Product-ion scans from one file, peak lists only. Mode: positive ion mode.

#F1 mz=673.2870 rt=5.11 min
673.287 100

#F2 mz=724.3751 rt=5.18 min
724.375 100

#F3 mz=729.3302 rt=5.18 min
729.330 100

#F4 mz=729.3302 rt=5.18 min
729.329 100
301.090 70
185.042 40
385.184 33
527.213 22
689.820 21
72.012 17
443.182 16
107.055 16
61.009 16
53.902 15
290.777 15

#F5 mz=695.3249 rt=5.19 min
695.325 100

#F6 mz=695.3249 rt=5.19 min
695.323 100
85.029 39
81.034 33
469.206 27
57.035 25
69.034 24
385.760 23
256.241 23
452.420 23
420.288 22
226.060 20
402.293 20
585.901 19
91.039 18

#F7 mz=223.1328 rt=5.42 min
223.133 100

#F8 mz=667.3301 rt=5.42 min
667.330 100

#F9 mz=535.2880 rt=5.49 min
535.288 100

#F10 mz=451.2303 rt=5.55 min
451.230 100

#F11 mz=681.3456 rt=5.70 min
681.346 100

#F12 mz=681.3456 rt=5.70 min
681.348 100
453.207 27
469.203 20
61.029 13
501.434 12
74.082 11
85.029 10
342.263 10
51.054 10
200.763 10
83.086 9

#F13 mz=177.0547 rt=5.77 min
177.055 100

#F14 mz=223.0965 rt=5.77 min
223.096 100

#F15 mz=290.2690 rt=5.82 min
290.269 100

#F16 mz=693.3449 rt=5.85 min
693.345 100

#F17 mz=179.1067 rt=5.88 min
179.107 100

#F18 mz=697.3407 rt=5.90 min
697.341 100

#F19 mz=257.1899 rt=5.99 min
257.190 100

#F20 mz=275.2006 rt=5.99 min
275.201 100

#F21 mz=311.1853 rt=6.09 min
311.185 100

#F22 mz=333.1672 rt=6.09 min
333.167 100

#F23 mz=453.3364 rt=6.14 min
453.336 100

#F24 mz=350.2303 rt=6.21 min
350.230 100

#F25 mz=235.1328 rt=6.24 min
235.133 100
234.134 2

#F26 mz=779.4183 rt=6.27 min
779.419 100

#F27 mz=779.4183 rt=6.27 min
779.414 100
85.029 36
73.029 35
74.087 34
676.235 34
81.034 31
61.029 31
267.246 28

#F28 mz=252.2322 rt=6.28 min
252.232 100

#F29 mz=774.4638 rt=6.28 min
774.464 100

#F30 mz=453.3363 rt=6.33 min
453.336 100

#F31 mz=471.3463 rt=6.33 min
471.346 100

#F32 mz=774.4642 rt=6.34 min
774.464 100

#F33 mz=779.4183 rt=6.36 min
779.419 100

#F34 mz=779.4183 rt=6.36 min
779.411 100
469.205 92
184.074 61
69.034 52
119.086 52
91.055 51
61.029 48
93.070 47
193.123 45
662.242 44
112.950 43
602.479 43
85.029 42
201.112 41

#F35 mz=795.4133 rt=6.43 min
795.414 100

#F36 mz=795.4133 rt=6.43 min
795.409 100
301.089 46
469.205 37
184.074 31
97.029 29
74.093 29
61.029 25
201.818 23
646.099 23
185.041 21

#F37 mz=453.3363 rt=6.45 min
453.336 100

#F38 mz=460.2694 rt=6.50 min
460.269 100

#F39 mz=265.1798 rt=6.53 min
265.180 100

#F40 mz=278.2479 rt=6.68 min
278.248 100

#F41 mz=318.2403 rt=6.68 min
318.240 100
270.280 3
60.045 2
205.883 2

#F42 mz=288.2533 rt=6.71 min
288.253 100

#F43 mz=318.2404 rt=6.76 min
318.240 100

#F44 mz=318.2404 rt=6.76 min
318.240 100
141.178 1
70.045 1
151.807 1
87.123 1

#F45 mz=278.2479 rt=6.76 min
278.248 100

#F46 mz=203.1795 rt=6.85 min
203.179 100

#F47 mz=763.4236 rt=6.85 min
763.424 100

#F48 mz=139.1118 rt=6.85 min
139.112 100

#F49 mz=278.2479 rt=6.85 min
278.248 100

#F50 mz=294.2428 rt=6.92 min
294.243 100

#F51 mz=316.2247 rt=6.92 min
316.225 100
